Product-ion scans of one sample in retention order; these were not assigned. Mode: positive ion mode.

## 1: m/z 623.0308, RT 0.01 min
125.990 11
269.938 8
289.941 11
331.957 9
354.941 8
393.969 19
413.976 12
415.974 19
455.986 20
457.982 15
475.998 23
477.987 33
540.006 81
540.074 10
541.011 10
558.017 25
559.018 11
623.031 100

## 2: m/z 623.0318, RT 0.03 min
290.923 10
331.952 8
333.951 6
351.962 7
353.955 11
393.972 17
413.976 10
415.972 12
455.986 16
475.993 20
477.988 36
495.997 7
540.005 79
541.005 9
558.016 34
559.021 7
602.015 6
623.032 100

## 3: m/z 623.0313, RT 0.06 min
99.996 6
125.990 6
226.979 6
289.941 6
331.952 10
393.971 17
395.965 7
413.975 16
415.974 10
455.988 23
457.980 6
475.993 17
477.990 40
478.989 7
540.006 100
541.008 10
558.014 24
623.031 96

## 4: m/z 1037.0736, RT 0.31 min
68.027 3
112.895 6
116.071 100
117.075 10
118.083 3
130.149 3
175.119 9
214.129 3
717.206 4
922.008 44
923.012 13
924.014 3
927.248 3

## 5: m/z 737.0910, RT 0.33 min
116.071 35
622.029 100
623.032 15

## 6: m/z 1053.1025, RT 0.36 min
132.101 12
136.066 7
175.115 5
213.222 5
921.876 5
922.009 100
922.166 5
923.013 23
924.024 5
925.148 5

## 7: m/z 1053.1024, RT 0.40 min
132.101 5
657.108 4
914.664 3
922.009 100
922.142 10
923.009 19
924.005 6

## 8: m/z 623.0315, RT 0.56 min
207.952 7
245.936 9
289.942 10
331.949 17
351.958 16
373.968 8
393.973 25
395.967 8
413.976 13
415.971 29
455.986 20
475.993 27
477.988 31
493.998 9
540.005 100
541.008 20
558.017 36
623.031 82

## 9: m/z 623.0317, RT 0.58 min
125.992 9
269.938 11
269.999 7
270.978 10
289.941 7
351.961 10
353.951 8
393.970 18
413.974 9
415.977 15
455.985 21
475.991 18
477.000 6
477.989 31
540.007 100
541.006 21
558.017 30
623.033 100

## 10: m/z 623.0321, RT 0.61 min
186.961 8
291.937 6
329.964 6
331.953 8
351.961 10
353.953 7
393.970 11
413.976 9
415.972 12
455.984 14
457.984 9
475.991 21
477.988 36
540.005 81
541.008 8
558.014 29
558.092 7
623.032 100

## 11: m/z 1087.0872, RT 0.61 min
120.082 6
166.084 16
167.085 6
736.062 6
833.197 6
922.010 100
922.168 5
923.020 24
923.992 4

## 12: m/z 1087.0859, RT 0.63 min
103.057 5
120.080 10
166.087 13
167.064 6
167.089 8
188.068 5
204.042 5
210.048 5
243.056 4
580.586 5
667.570 6
887.302 5
922.009 100
922.125 7
923.012 33
923.999 6
924.117 5

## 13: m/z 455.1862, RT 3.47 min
84.085 15
101.085 16
115.072 10
120.076 11
123.115 10
152.106 10
161.088 16
175.121 13
204.916 12
224.944 11
228.987 10
238.996 19
239.090 100
240.093 14
267.123 14
294.117 11
307.030 12
403.247 12

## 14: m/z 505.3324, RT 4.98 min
121.098 10
131.001 10
164.928 11
226.898 11
241.980 12
244.880 9
254.263 10
272.907 9
280.925 13
282.844 11
296.878 10
360.227 12
378.700 13
378.905 11
391.030 12
413.256 11
423.199 13
505.334 100

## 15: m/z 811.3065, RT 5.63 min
191.122 6
208.090 7
250.917 7
303.114 7
322.979 7
337.193 7
410.142 7
412.157 7
424.988 7
425.136 100
426.139 27
427.133 21
480.280 8
623.019 8
660.900 7
672.680 7
701.925 7
765.110 7

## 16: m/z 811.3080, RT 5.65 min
151.007 11
208.968 17
246.987 12
250.961 12
255.164 13
291.159 13
325.141 12
386.175 11
409.170 19
422.214 17
423.302 11
425.138 100
425.211 11
426.141 24
427.139 20
440.107 16
602.984 11
621.011 12

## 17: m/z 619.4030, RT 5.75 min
247.991 12
267.937 12
290.003 12
311.946 10
330.944 13
331.959 10
353.953 11
393.969 33
413.973 12
415.973 10
455.985 14
457.980 15
475.996 19
477.986 48
478.985 16
540.004 100
558.017 33
619.397 10

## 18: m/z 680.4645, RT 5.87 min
172.991 23
335.106 25
385.952 29
387.888 31
391.329 26
403.011 24
403.043 23
412.783 30
420.170 23
436.274 23
437.209 23
498.831 23
507.114 26
508.260 25
514.852 27
547.211 23
622.024 25
680.460 100

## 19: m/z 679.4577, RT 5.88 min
117.093 8
175.126 7
214.144 7
268.098 7
325.219 10
349.190 7
433.017 7
441.066 7
453.183 7
459.085 7
462.837 6
540.022 6
574.995 7
606.934 6
607.042 7
622.032 16
677.452 7
679.458 100

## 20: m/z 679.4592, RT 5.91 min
86.093 14
115.038 12
252.804 11
258.864 14
266.973 12
279.229 12
295.185 11
321.869 10
374.776 11
411.169 10
413.017 12
437.192 11
451.227 11
463.128 13
512.891 12
622.026 10
676.946 12
679.458 100

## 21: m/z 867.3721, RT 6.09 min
119.083 7
185.008 4
270.303 4
393.317 5
435.058 3
437.194 23
452.232 3
453.167 100
453.309 3
454.173 28
455.170 12
456.171 4
456.937 4
458.187 3
469.080 4
483.264 4
486.082 4
595.111 4

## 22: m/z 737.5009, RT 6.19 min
117.092 10
169.019 11
184.087 13
210.927 10
288.918 11
325.144 12
372.739 10
386.175 10
436.050 17
437.193 100
438.103 10
438.197 41
438.270 10
562.975 11
624.057 11
644.010 19
645.027 13
737.499 88

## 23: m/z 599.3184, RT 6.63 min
104.113 26
135.121 23
151.081 28
167.064 25
177.144 25
199.144 26
247.121 31
252.156 28
254.935 24
325.230 25
331.121 23
339.288 100
340.292 65
341.315 26
476.241 25
518.321 26
519.023 25
554.190 25

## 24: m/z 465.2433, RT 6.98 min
109.063 10
120.053 9
164.928 8
167.010 10
169.053 11
200.093 8
211.048 10
236.208 9
274.904 10
296.139 10
327.290 9
347.977 10
371.305 10
379.149 10
385.289 11
407.281 10
459.256 11
465.244 100

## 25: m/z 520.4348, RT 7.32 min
115.969 8
123.119 11
125.004 9
149.917 9
184.074 36
215.134 8
240.091 12
242.284 100
243.284 28
263.128 11
265.173 9
268.160 10
274.832 8
320.124 10
375.962 8
426.259 10
433.182 9
446.220 9

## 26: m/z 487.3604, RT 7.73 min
123.117 9
125.072 21
136.054 9
146.111 14
162.005 10
190.216 12
209.080 10
222.888 10
249.022 14
259.273 10
297.327 10
339.083 14
340.318 10
342.330 15
371.152 9
391.278 11
485.324 15
487.358 100

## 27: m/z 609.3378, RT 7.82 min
107.085 8
114.049 8
119.088 8
121.105 7
131.119 8
143.099 10
164.928 9
184.079 8
208.133 7
223.060 7
317.207 7
341.309 8
380.966 7
381.199 8
389.263 10
465.235 9
467.371 22
609.339 100

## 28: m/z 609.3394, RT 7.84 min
109.100 11
110.072 9
155.994 11
198.970 9
208.036 9
256.229 14
257.076 8
297.235 8
327.273 9
333.219 9
341.305 8
368.011 9
399.325 9
467.373 13
469.373 9
471.253 11
481.199 9
609.342 100

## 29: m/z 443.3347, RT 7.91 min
123.115 10
135.112 9
146.063 10
283.271 9
284.260 9
293.167 14
301.291 11
314.110 9
328.313 9
328.807 11
336.942 14
340.324 34
356.284 8
369.358 9
382.081 8
399.281 10
441.313 10
443.332 100

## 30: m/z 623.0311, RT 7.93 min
208.963 10
289.943 12
290.923 9
311.952 9
329.953 9
351.967 10
352.945 12
353.961 9
371.964 10
393.968 29
415.972 18
455.991 13
475.995 15
477.987 43
540.005 100
541.010 9
558.016 30
623.032 84

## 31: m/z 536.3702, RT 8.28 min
77.011 14
144.071 16
202.878 15
238.155 14
251.047 22
252.046 27
255.999 14
289.188 14
307.114 55
309.101 21
363.172 71
364.170 36
364.227 15
406.234 15
419.228 15
441.216 17
497.278 100
498.285 21

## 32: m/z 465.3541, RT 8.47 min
88.074 8
102.091 30
123.117 12
128.109 9
133.077 9
149.042 9
154.130 9
167.076 8
198.799 9
311.292 57
313.955 8
328.321 18
368.205 9
368.350 100
369.316 8
369.354 23
448.335 9
465.353 53

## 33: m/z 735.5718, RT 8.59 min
79.055 11
86.098 10
184.076 67
304.822 8
311.294 9
316.987 8
325.208 10
342.212 8
369.350 9
376.314 9
377.325 9
378.311 11
379.282 100
380.285 39
403.219 10
416.219 10
439.343 8
573.294 8

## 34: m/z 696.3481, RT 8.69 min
140.064 15
184.079 13
186.080 15
277.216 16
295.107 16
369.117 14
445.880 14
445.997 16
475.287 17
525.189 17
581.233 48
582.250 18
582.327 14
583.251 16
637.302 54
638.299 30
659.284 100
660.285 25

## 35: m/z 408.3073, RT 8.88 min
107.083 43
136.075 51
137.072 48
150.032 47
164.104 39
166.158 60
182.086 100
184.071 48
195.094 42
196.098 62
249.163 58
250.178 91
264.271 74
292.296 39
293.208 46
343.965 41
352.299 52
366.829 53

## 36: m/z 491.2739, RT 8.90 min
95.048 7
121.865 5
157.086 4
164.114 5
217.165 5
220.160 4
250.127 5
267.023 100
267.071 5
268.028 13
269.024 8
313.275 5
323.086 41
324.091 10
325.085 7
379.149 29
379.284 5
380.156 6

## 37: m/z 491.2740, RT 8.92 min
71.954 8
86.098 7
97.068 7
102.068 10
191.100 6
267.023 98
268.030 15
269.024 9
323.086 100
324.089 24
364.104 10
379.147 40
380.148 9
411.088 6
426.776 6
489.311 17
489.372 6
489.403 10

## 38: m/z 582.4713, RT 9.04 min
88.119 14
102.091 19
104.104 12
105.056 13
123.044 14
123.119 24
165.050 13
184.071 77
230.143 13
237.903 19
298.016 14
311.293 42
368.350 100
369.352 49
397.365 21
428.306 14
559.358 21
582.475 29

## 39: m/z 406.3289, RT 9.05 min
153.007 43
179.070 26
182.080 57
183.091 35
184.072 100
207.176 28
265.277 29
292.305 30
293.187 36
322.179 26
356.216 34
360.327 46
365.992 27
366.296 35
390.229 32
394.359 27
404.353 26
406.330 48

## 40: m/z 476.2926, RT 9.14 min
97.064 12
213.187 14
218.112 12
252.052 13
253.096 13
279.179 12
291.078 63
292.078 23
321.280 11
347.139 75
348.145 33
348.392 14
349.151 12
350.410 12
362.193 20
403.202 100
404.209 39
459.266 26

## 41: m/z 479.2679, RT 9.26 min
109.062 7
149.021 9
184.884 8
184.954 12
197.915 7
211.089 8
213.133 6
246.148 8
249.157 13
266.107 7
295.151 10
333.146 7
367.267 10
401.035 7
405.321 11
411.347 7
417.323 6
479.265 100

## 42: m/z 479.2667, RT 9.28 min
89.049 8
99.112 8
114.068 7
149.019 8
160.130 14
184.889 14
193.087 9
196.101 10
199.063 9
200.197 8
223.170 9
224.127 7
290.115 8
317.377 10
342.341 7
347.169 7
398.768 11
479.270 100

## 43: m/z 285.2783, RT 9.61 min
93.066 11
126.969 10
136.066 11
146.060 13
173.059 10
174.052 19
175.063 44
176.066 10
186.055 100
187.060 9
188.072 25
192.113 9
200.116 11
202.086 11
214.088 10
239.094 9
254.107 9
272.205 11

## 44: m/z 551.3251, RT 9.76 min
162.114 11
177.120 13
189.015 11
205.141 12
245.141 12
252.264 19
264.264 24
280.264 18
307.166 14
380.380 11
390.284 12
391.274 16
413.262 15
413.314 16
485.298 11
486.885 13
548.388 11
551.326 100

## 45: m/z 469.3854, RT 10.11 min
79.053 5
102.094 6
105.070 5
106.085 4
111.119 4
123.115 5
153.051 5
163.150 4
175.115 4
227.146 4
275.102 4
312.304 6
324.277 5
355.339 4
380.329 4
396.315 4
466.346 6
469.386 100

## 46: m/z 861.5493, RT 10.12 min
259.166 24
415.173 100
416.178 41
471.238 39
472.241 26
473.248 19
527.300 94
528.306 33
529.308 25
551.101 19
563.236 31
582.240 16
619.277 40
620.294 16
676.640 18
693.374 21
731.419 19
861.541 17

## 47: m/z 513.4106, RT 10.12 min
98.981 18
135.107 16
197.107 18
254.247 17
256.260 31
257.130 18
279.232 17
311.291 17
327.406 17
369.335 17
424.873 16
426.797 35
457.307 18
459.302 19
469.321 20
472.086 16
511.461 17
513.412 100

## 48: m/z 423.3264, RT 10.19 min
84.047 5
94.062 5
120.081 4
138.092 8
153.091 5
156.102 11
184.071 5
198.186 5
230.134 4
259.241 5
270.156 5
371.738 5
391.269 9
393.281 5
405.478 4
407.298 9
408.296 7
423.327 100

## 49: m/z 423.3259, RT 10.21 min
86.097 3
95.082 2
110.095 4
132.104 3
138.091 5
149.023 2
156.099 8
170.024 3
271.857 2
378.253 3
386.390 2
391.276 3
392.478 3
393.274 5
407.290 14
407.322 4
408.295 5
423.325 100

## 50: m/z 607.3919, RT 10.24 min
149.127 12
157.119 13
168.147 15
175.110 13
226.093 14
239.242 12
281.132 13
421.345 12
425.396 22
440.211 16
464.416 14
493.262 13
495.264 100
496.264 29
497.263 14
552.329 22
605.404 19
607.399 15

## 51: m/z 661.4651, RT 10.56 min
71.085 24
162.045 20
209.118 23
265.063 19
292.708 21
306.199 18
405.222 40
437.338 19
467.370 19
489.352 24
490.355 19
495.269 18
517.471 19
551.306 18
585.421 25
591.456 18
607.390 22
661.464 100

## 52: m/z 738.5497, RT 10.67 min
157.119 1
204.078 1
288.158 1
328.310 1
368.408 1
411.270 2
431.290 2
451.861 1
512.332 1
516.423 1
617.485 1
645.204 2
667.407 1
708.799 1
735.457 2
736.467 2
736.986 1
738.549 100

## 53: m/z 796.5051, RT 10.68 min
87.044 11
184.071 25
185.991 10
186.121 10
205.187 10
291.264 11
369.343 12
581.099 14
606.430 11
675.618 24
737.309 13
738.549 100
738.687 12
739.565 42
740.563 15
742.549 11
793.494 26
794.510 19

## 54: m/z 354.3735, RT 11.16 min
88.077 10
101.077 15
117.113 17
124.105 15
142.166 14
144.133 14
148.095 10
173.080 10
205.167 14
207.778 14
218.926 11
257.277 17
268.300 8
271.281 15
296.300 13
313.177 10
314.166 11
354.372 100

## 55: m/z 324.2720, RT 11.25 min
90.980 10
98.006 9
99.019 13
100.019 7
112.021 16
114.036 9
133.098 7
163.916 11
170.189 8
196.115 8
224.145 7
230.870 11
238.155 8
238.185 9
239.162 8
243.876 5
254.076 6
324.271 100

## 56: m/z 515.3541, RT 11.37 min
95.087 14
121.098 11
128.062 14
175.008 13
195.000 13
208.219 11
256.264 10
257.264 22
283.259 16
287.952 11
288.175 11
358.144 13
363.798 10
428.787 11
431.219 13
513.360 11
513.402 12
515.350 100

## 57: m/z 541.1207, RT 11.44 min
132.105 17
149.047 16
224.062 16
257.098 24
262.253 16
263.103 17
264.267 17
269.216 16
281.042 16
282.281 22
283.281 20
284.294 19
295.148 22
299.064 17
417.023 20
471.369 17
505.491 18
541.118 100

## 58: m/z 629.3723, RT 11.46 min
87.044 8
117.960 8
123.038 7
151.112 8
217.165 6
316.210 7
317.207 7
318.213 6
351.255 6
400.980 9
440.282 8
492.419 7
546.314 7
559.411 6
627.329 6
627.538 7
627.672 6
629.373 100

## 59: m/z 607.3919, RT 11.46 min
151.117 16
174.073 16
177.052 16
216.919 15
221.194 17
282.277 15
318.249 15
383.141 19
384.148 17
439.204 57
440.202 17
495.267 100
496.268 35
496.964 17
498.272 20
551.325 18
551.451 19
605.386 18

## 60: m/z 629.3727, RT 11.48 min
87.044 10
145.091 11
186.892 10
220.069 11
298.975 8
307.194 10
359.172 11
404.302 9
442.144 11
450.206 10
497.309 8
497.868 12
498.280 9
546.319 11
585.387 10
626.353 10
626.398 9
629.368 100

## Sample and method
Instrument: maXis
Run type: blank
Study: CF Strains ASM Media
